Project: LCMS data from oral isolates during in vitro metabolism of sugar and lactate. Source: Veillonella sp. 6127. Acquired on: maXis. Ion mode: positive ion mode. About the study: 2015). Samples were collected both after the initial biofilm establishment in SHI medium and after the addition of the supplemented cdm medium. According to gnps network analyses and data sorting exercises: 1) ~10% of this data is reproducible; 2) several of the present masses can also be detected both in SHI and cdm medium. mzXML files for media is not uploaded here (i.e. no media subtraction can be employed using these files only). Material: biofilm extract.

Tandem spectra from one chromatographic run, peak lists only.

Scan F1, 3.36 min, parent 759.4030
{"peaks": [[249.0909, 35], [267.1020, 40], [285.1102, 59], [286.1135, 32], [303.1230, 47], [311.1276, 25], [312.1312, 20], [339.1207, 23], [357.1329, 35], [375.1458, 47], [549.2579, 100], [550.2581, 32], [567.2670, 51], [568.2714, 29]]}

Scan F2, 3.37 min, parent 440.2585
{"peaks": [[183.1128, 8], [211.1435, 11], [231.1154, 2], [233.1257, 100], [248.1292, 2], [251.1347, 12], [344.1911, 5]]}

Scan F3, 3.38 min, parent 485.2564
{"peaks": [[165.1344, 41], [211.1451, 26], [227.1238, 26], [233.1255, 36], [255.1037, 44], [265.1272, 25], [273.1193, 29], [277.1499, 27], [345.6808, 26], [350.1725, 25], [371.1196, 24], [372.1654, 32], [425.2482, 25], [483.2539, 100]]}

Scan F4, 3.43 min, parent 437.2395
{"peaks": [[141.0663, 9], [194.0026, 9], [251.0702, 11], [258.9644, 12], [279.9932, 14], [280.9698, 10], [295.1953, 11], [302.8915, 10], [307.0446, 9], [337.9431, 10], [360.1487, 10], [362.9225, 9], [399.2251, 12], [437.2380, 100]]}

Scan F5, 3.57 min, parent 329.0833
{"peaks": [[136.0077, 15], [143.0446, 16], [159.0107, 19], [169.0538, 15], [179.9896, 15], [213.0310, 17], [283.0726, 44], [284.0742, 19], [301.0836, 75], [302.0825, 23], [312.3647, 18], [319.0956, 76], [327.2187, 17], [329.0806, 100]]}

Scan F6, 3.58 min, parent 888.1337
{"peaks": [[60.0384, 5], [267.1102, 71], [268.1097, 21], [269.1106, 4], [285.1217, 4], [319.0408, 5], [333.0840, 4], [445.0286, 5], [480.3870, 5], [570.9160, 5], [637.5793, 4], [644.0097, 100], [645.0109, 20], [648.2012, 4]]}

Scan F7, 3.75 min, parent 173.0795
{"peaks": [[103.0536, 20], [120.0468, 33], [129.0495, 15], [130.0416, 15], [132.0038, 15], [139.0549, 16], [142.0371, 16], [150.0128, 19], [151.0462, 41], [156.9611, 15], [159.0098, 20], [160.0507, 100], [161.0642, 16], [169.0576, 74]]}

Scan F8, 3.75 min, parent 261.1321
{"peaks": [[136.0664, 88], [160.0555, 50], [171.0521, 62], [186.9958, 52], [190.0617, 67], [191.0810, 55], [199.0608, 53], [202.0709, 51], [216.0861, 61], [218.1535, 77], [245.1268, 100], [249.0915, 52], [249.1120, 59], [261.1290, 83]]}

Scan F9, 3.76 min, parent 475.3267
{"peaks": [[152.9823, 7], [169.0538, 7], [230.0864, 8], [230.1041, 7], [264.0978, 7], [267.1090, 29], [299.1487, 8], [301.0815, 7], [302.0932, 7], [319.0943, 9], [362.0511, 8], [419.2450, 8], [458.3091, 8], [475.3218, 100]]}

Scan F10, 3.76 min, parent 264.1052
{"peaks": [[120.0815, 3], [136.0074, 3], [138.0565, 5], [142.0423, 2], [151.0466, 3], [159.0089, 3], [160.0513, 7], [169.0579, 7], [199.0628, 7], [213.0574, 2], [217.1318, 3], [245.1279, 8], [246.1310, 3], [264.1021, 100]]}

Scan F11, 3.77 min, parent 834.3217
{"peaks": [[283.0753, 17], [299.0509, 30], [300.0499, 15], [301.0829, 13], [317.0582, 71], [319.0982, 12], [345.0520, 100], [346.0683, 63], [347.0679, 18], [364.0822, 51], [543.1691, 35], [589.1703, 20], [590.1887, 75], [591.1937, 34]]}

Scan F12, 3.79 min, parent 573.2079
{"peaks": [[267.1101, 7], [283.0741, 71], [301.0861, 91], [302.0893, 14], [319.0947, 45], [327.2300, 12], [329.0802, 100], [330.0817, 25], [331.0830, 6], [347.0894, 55], [348.0918, 12], [349.0920, 6], [452.5515, 7], [527.1949, 14]]}

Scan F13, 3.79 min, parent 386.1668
{"peaks": [[138.0580, 7], [154.0723, 5], [160.0519, 8], [245.1264, 5], [264.1002, 100], [265.1043, 6], [283.0763, 11], [284.0795, 6], [299.0439, 3], [301.0840, 14], [317.0559, 8], [319.0953, 16], [320.0991, 4], [345.0506, 12]]}

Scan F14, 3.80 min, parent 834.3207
{"peaks": [[283.0748, 49], [299.0446, 18], [317.0556, 53], [318.0620, 18], [319.0945, 30], [327.6905, 18], [345.0495, 57], [346.0714, 75], [347.0681, 20], [364.0793, 100], [365.0813, 22], [543.1598, 19], [590.1862, 71], [591.1924, 39]]}

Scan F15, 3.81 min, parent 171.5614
{"peaks": [[110.9743, 13], [115.9417, 13], [123.0108, 16], [126.0221, 13], [128.9567, 16], [130.9623, 15], [132.0042, 23], [137.0463, 25], [142.0395, 29], [146.0546, 13], [150.0281, 14], [151.0439, 24], [160.0486, 100], [169.0562, 39]]}

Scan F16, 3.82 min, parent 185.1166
{"peaks": [[91.0541, 19], [97.9695, 16], [100.9339, 10], [103.0564, 11], [113.0223, 12], [151.0477, 53], [160.0511, 100], [161.0498, 12], [164.0736, 12], [169.0591, 39], [177.0328, 11], [181.0591, 11], [183.0677, 12], [183.0874, 16]]}

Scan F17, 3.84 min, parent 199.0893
{"peaks": [[115.9621, 9], [122.0085, 10], [130.0639, 17], [142.0609, 10], [144.0833, 15], [152.0459, 12], [154.0624, 9], [155.0570, 10], [156.0947, 10], [171.0943, 11], [174.0979, 10], [184.0608, 12], [197.1270, 11], [199.0860, 100]]}

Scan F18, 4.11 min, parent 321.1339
{"peaks": [[130.9988, 12], [132.0738, 8], [150.0915, 8], [164.0150, 7], [203.0197, 6], [230.9973, 6], [241.8909, 7], [247.0845, 7], [275.0039, 8], [275.9850, 7], [283.9769, 6], [288.1609, 7], [293.1552, 6], [321.1294, 100]]}

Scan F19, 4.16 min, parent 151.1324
{"peaks": [[94.0766, 7], [106.0641, 6], [107.0729, 6], [110.0150, 7], [119.0720, 8], [120.0804, 21], [121.0882, 10], [122.0943, 8], [126.0221, 7], [132.0058, 7], [134.0967, 71], [135.1044, 100], [136.1069, 27], [151.1300, 23]]}

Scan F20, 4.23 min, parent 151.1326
{"peaks": [[110.9731, 6], [117.0722, 9], [118.0708, 8], [120.0868, 8], [121.0781, 9], [123.1014, 5], [126.0534, 9], [132.0030, 6], [133.0064, 4], [134.0961, 37], [135.1036, 100], [136.1073, 7], [141.0215, 5], [151.1316, 24]]}

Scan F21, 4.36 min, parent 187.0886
{"peaks": [[119.0531, 19], [125.0922, 14], [132.0850, 14], [134.0966, 24], [142.9828, 13], [144.0055, 14], [159.0902, 22], [161.0576, 21], [161.0795, 14], [165.0106, 20], [168.9944, 14], [170.0827, 14], [184.9712, 18], [187.0862, 100]]}

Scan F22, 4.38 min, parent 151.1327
{"peaks": [[72.0646, 5], [92.0530, 7], [105.0530, 5], [107.0503, 5], [118.0687, 6], [122.0966, 6], [131.0695, 6], [132.0831, 6], [133.0868, 5], [134.0961, 42], [134.9391, 5], [135.1048, 100], [136.1066, 18], [151.1307, 32]]}

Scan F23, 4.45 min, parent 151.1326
{"peaks": [[93.0735, 7], [103.0483, 7], [104.0467, 8], [107.0729, 6], [119.0828, 7], [120.0780, 13], [128.0004, 7], [128.0184, 6], [132.0018, 14], [132.0816, 8], [134.0966, 45], [135.1034, 100], [136.1059, 14], [151.1298, 23]]}

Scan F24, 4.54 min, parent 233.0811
{"peaks": [[100.9680, 13], [118.0644, 9], [127.0857, 10], [142.9828, 11], [157.0710, 9], [170.0179, 9], [190.9684, 9], [204.9300, 9], [211.9955, 12], [214.9906, 10], [215.1254, 22], [215.9195, 9], [230.9552, 14], [233.0784, 100]]}

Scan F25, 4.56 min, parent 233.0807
{"peaks": [[97.9926, 10], [118.9657, 10], [149.0183, 10], [157.0760, 12], [158.0102, 9], [160.0305, 9], [174.9657, 7], [181.1424, 8], [183.9441, 8], [191.0674, 8], [206.0826, 8], [215.0752, 8], [215.1309, 8], [233.0788, 100]]}

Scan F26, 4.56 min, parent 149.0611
{"peaks": [[92.9736, 8], [103.0585, 13], [104.0468, 8], [107.0729, 10], [108.9884, 12], [115.0606, 8], [120.0810, 13], [121.1003, 8], [132.0028, 11], [132.0625, 12], [134.0975, 83], [135.1034, 100], [135.9722, 11], [136.1072, 20]]}

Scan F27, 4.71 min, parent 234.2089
{"peaks": [[98.9840, 7], [118.0891, 6], [128.9907, 8], [135.1310, 6], [143.9959, 6], [186.1844, 31], [187.1899, 6], [190.0810, 8], [190.1771, 6], [210.1420, 6], [210.9506, 6], [212.9440, 5], [216.1944, 6], [234.2063, 100]]}

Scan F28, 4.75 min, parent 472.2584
{"peaks": [[179.0644, 14], [224.0155, 14], [226.1622, 11], [231.9543, 11], [249.1630, 14], [274.9282, 13], [302.1440, 11], [310.9771, 13], [316.0230, 18], [338.1153, 12], [360.9880, 13], [364.9578, 15], [399.0108, 12], [472.2574, 100]]}

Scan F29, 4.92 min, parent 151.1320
{"peaks": [[106.0601, 5], [107.0667, 5], [110.9732, 5], [120.0777, 10], [122.0240, 5], [122.1010, 6], [128.9862, 6], [132.0076, 5], [134.0957, 37], [134.9473, 7], [135.1039, 100], [136.1076, 29], [149.0475, 5], [151.1312, 37]]}

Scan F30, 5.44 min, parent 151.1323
{"peaks": [[87.9618, 5], [91.0533, 6], [110.9753, 5], [120.0810, 15], [121.0455, 6], [133.0110, 5], [134.0972, 39], [134.1327, 7], [135.1036, 100], [136.1069, 13], [137.1070, 5], [148.1140, 6], [149.1204, 7], [151.1313, 31]]}

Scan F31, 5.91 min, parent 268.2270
{"peaks": [[149.0135, 8], [150.9536, 10], [157.0860, 11], [177.0092, 9], [188.0207, 10], [196.0512, 15], [203.0087, 10], [203.1051, 10], [222.0873, 12], [223.0843, 13], [224.9698, 10], [246.9753, 11], [266.2533, 8], [268.2233, 100]]}

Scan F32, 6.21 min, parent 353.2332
{"peaks": [[178.0062, 11], [180.9202, 11], [184.9415, 10], [224.0246, 11], [243.9384, 10], [271.1040, 10], [286.0402, 10], [286.9834, 10], [303.1725, 10], [305.0501, 10], [306.9928, 11], [311.1177, 12], [329.9355, 11], [353.2299, 100]]}

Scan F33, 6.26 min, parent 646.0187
{"peaks": [[168.1031, 3], [226.9473, 2], [232.1273, 3], [349.6593, 3], [368.7164, 3], [375.2068, 2], [455.4596, 2], [472.9057, 2], [509.1003, 2], [538.9604, 2], [549.1449, 2], [643.7811, 4], [644.0102, 100], [646.0191, 12]]}

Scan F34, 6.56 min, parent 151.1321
{"peaks": [[106.0638, 2], [110.0047, 2], [115.0564, 3], [116.0683, 3], [118.9853, 3], [120.0801, 12], [122.0967, 4], [128.9851, 3], [134.0964, 31], [135.1044, 100], [136.1069, 23], [137.1141, 3], [149.0962, 2], [151.1309, 17]]}

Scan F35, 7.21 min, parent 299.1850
{"peaks": [[139.1067, 9], [153.1303, 10], [186.9960, 10], [226.0966, 13], [234.1145, 11], [239.1689, 12], [239.2412, 23], [247.2413, 13], [256.9670, 10], [257.2514, 33], [262.1934, 12], [272.1011, 9], [279.1086, 9], [299.1831, 100]]}

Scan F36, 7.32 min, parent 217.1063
{"peaks": [[127.8924, 10], [131.0035, 11], [143.9579, 9], [155.0027, 9], [165.0005, 10], [167.0623, 9], [168.0980, 10], [174.9937, 9], [177.0092, 8], [189.1248, 10], [191.0208, 10], [193.0071, 13], [204.1502, 8], [217.1036, 100]]}

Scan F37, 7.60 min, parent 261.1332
{"peaks": [[110.9712, 54], [116.9272, 67], [133.9769, 61], [145.0968, 53], [149.0112, 71], [165.9683, 72], [173.9433, 60], [175.9570, 100], [189.0866, 78], [198.9573, 60], [204.9700, 74], [220.1425, 93], [221.0795, 79], [243.1404, 67]]}

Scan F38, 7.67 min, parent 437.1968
{"peaks": [[179.1792, 9], [194.9717, 10], [216.0690, 9], [244.0630, 8], [254.2214, 8], [297.1974, 8], [305.1643, 8], [329.2024, 9], [342.0870, 9], [343.0190, 8], [346.9922, 8], [374.1478, 7], [435.2597, 8], [437.1933, 100]]}

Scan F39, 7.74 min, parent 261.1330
{"peaks": [[101.9504, 12], [122.0264, 12], [130.9307, 11], [132.0672, 13], [135.9584, 12], [175.9386, 13], [185.1393, 10], [212.8746, 14], [222.1809, 25], [228.8823, 13], [234.1116, 10], [235.1451, 14], [238.9507, 12], [261.1310, 100]]}

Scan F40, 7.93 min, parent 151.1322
{"peaks": [[88.0160, 2], [91.0527, 4], [106.0643, 3], [110.0089, 2], [119.0678, 4], [120.0796, 18], [121.0829, 5], [134.0968, 38], [135.1045, 100], [136.1067, 16], [151.1305, 19]]}

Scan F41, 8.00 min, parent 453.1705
{"peaks": [[162.9212, 8], [186.9417, 7], [250.9982, 8], [253.0739, 10], [288.1445, 8], [307.9526, 7], [308.9173, 9], [341.2114, 8], [383.9776, 7], [390.0264, 8], [392.9324, 7], [399.0232, 9], [434.2096, 9], [453.1644, 100]]}

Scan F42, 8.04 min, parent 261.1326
{"peaks": [[136.9373, 10], [161.0594, 11], [173.0860, 10], [175.0448, 11], [195.0661, 12], [201.1021, 9], [205.9313, 9], [231.1550, 9], [235.0778, 8], [236.9428, 10], [242.1514, 11], [252.9473, 11], [259.1650, 13], [261.1315, 100]]}

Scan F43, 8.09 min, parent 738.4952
{"peaks": [[155.0722, 5], [303.9391, 5], [324.2867, 7], [342.0207, 6], [437.1931, 100], [438.1963, 17], [439.1983, 10], [546.9742, 4], [552.0453, 4], [603.3097, 5], [644.9839, 7], [645.0251, 4], [646.4000, 5], [707.9771, 4]]}

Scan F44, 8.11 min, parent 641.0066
{"peaks": [[97.9947, 62], [157.0562, 58], [212.9588, 77], [290.9859, 59], [325.2903, 100], [338.2735, 76], [356.9765, 64], [403.2404, 58], [438.1917, 61], [459.0858, 56], [532.9713, 57], [534.8290, 51], [589.4489, 56], [622.0023, 53]]}

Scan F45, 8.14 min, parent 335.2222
{"peaks": [[117.0741, 8], [198.1105, 9], [211.1447, 9], [219.0014, 8], [221.9357, 8], [247.2071, 11], [258.2835, 9], [270.9995, 11], [277.1706, 9], [286.0843, 10], [302.9443, 12], [306.1778, 8], [320.2264, 8], [335.2177, 100]]}

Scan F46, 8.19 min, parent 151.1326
{"peaks": [[104.0530, 2], [106.9928, 2], [107.0746, 4], [119.0716, 4], [120.0812, 18], [124.0751, 2], [133.0916, 2], [134.0960, 30], [135.1045, 100], [136.1077, 20], [137.0781, 2], [146.0790, 2], [149.1216, 2], [151.1307, 31]]}

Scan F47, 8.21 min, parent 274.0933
{"peaks": [[96.0798, 13], [98.9585, 15], [110.0214, 12], [139.1357, 100], [140.1427, 67], [172.1132, 18], [178.1178, 12], [214.1512, 13], [226.8875, 12], [235.0077, 13], [236.0473, 15], [243.0846, 12], [250.9131, 12], [274.0915, 25]]}

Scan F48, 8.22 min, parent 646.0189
{"peaks": [[301.1318, 6], [343.2290, 6], [354.9077, 6], [410.2604, 6], [426.9540, 5], [428.9178, 5], [456.5266, 6], [465.8922, 5], [483.9320, 5], [484.4619, 6], [551.9003, 5], [622.0182, 5], [644.0105, 100], [646.0214, 12]]}

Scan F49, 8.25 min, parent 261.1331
{"peaks": [[128.0636, 15], [130.9968, 12], [134.9439, 15], [135.1220, 14], [174.9922, 13], [203.1444, 28], [211.0232, 13], [221.9415, 19], [222.1847, 15], [225.1315, 13], [239.1230, 12], [248.1372, 15], [259.2899, 24], [261.1317, 100]]}

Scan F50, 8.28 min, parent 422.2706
{"peaks": [[149.0209, 17], [250.2581, 15], [250.9793, 19], [265.9386, 12], [296.0628, 16], [313.2031, 13], [315.0408, 19], [329.9936, 15], [359.2060, 13], [365.4299, 13], [377.0250, 16], [404.2586, 22], [420.2726, 12], [422.2651, 100]]}

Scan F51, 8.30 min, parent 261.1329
{"peaks": [[97.9967, 7], [101.9544, 7], [120.0863, 7], [181.0569, 11], [185.0960, 6], [203.1456, 8], [210.9885, 8], [211.0521, 8], [218.9335, 8], [223.0428, 10], [223.0755, 9], [226.0250, 7], [259.2823, 8], [261.1301, 100]]}

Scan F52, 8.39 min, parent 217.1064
{"peaks": [[105.0327, 100], [107.0401, 15], [160.9897, 35], [165.9975, 14], [177.0354, 18], [179.0000, 56], [180.0060, 19], [186.0436, 15], [195.0485, 32], [197.0114, 30], [204.0575, 15], [205.0157, 22], [215.0232, 34], [217.1046, 100]]}

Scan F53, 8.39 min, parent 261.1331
{"peaks": [[95.0831, 11], [130.0350, 9], [132.0787, 9], [132.8827, 10], [140.1156, 12], [141.9971, 11], [149.0938, 11], [180.9497, 10], [203.1364, 10], [219.1132, 10], [223.2093, 11], [230.9706, 9], [235.9330, 10], [261.1313, 100]]}

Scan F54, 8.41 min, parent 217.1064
{"peaks": [[93.0026, 8], [105.0325, 15], [108.9968, 8], [160.9923, 14], [174.0893, 10], [177.0384, 8], [179.0003, 16], [185.0526, 8], [193.1004, 9], [195.0466, 8], [204.0593, 8], [214.2182, 8], [215.0199, 19], [217.1040, 100]]}

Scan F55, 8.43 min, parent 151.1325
{"peaks": [[91.0572, 3], [96.0793, 4], [100.9561, 3], [104.9991, 2], [107.0714, 2], [108.0803, 2], [108.9054, 2], [120.0799, 10], [132.0016, 2], [134.0970, 42], [135.1039, 100], [136.1076, 18], [148.1088, 5], [151.1308, 26]]}

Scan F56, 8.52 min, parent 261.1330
{"peaks": [[105.0664, 10], [115.0799, 14], [128.0658, 12], [132.9721, 11], [153.0589, 11], [172.0847, 14], [181.0970, 14], [189.9550, 11], [192.9980, 10], [200.2056, 12], [206.0427, 15], [258.2864, 13], [259.1625, 11], [261.1314, 100]]}

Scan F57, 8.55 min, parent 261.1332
{"peaks": [[97.9671, 6], [112.9591, 8], [116.0534, 9], [119.0830, 9], [139.9696, 12], [152.0340, 7], [167.1087, 8], [203.1396, 10], [236.1104, 7], [243.1249, 7], [259.0803, 10], [259.1653, 24], [259.2853, 10], [261.1295, 100]]}

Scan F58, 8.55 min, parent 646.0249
{"peaks": [[327.2661, 7], [337.1212, 10], [375.1261, 7], [375.9862, 6], [422.4098, 8], [449.9678, 7], [452.0133, 7], [495.1116, 6], [518.0803, 6], [560.9276, 7], [572.1494, 7], [604.6204, 7], [617.5294, 6], [644.0125, 100]]}

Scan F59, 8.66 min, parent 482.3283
{"peaks": [[104.1098, 11], [105.0725, 10], [119.0287, 9], [124.9967, 9], [172.1134, 12], [184.0729, 33], [185.0844, 14], [239.1167, 10], [279.8240, 11], [297.1458, 11], [398.4668, 14], [422.8925, 12], [441.2900, 11], [482.3227, 100]]}

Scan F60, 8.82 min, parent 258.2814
{"peaks": [[139.1139, 50], [153.1279, 42], [153.9392, 43], [159.1381, 53], [162.9761, 58], [165.9735, 60], [181.0970, 43], [187.1676, 43], [191.0924, 67], [212.0710, 49], [215.9841, 47], [218.1597, 50], [219.1132, 49], [258.2809, 100]]}
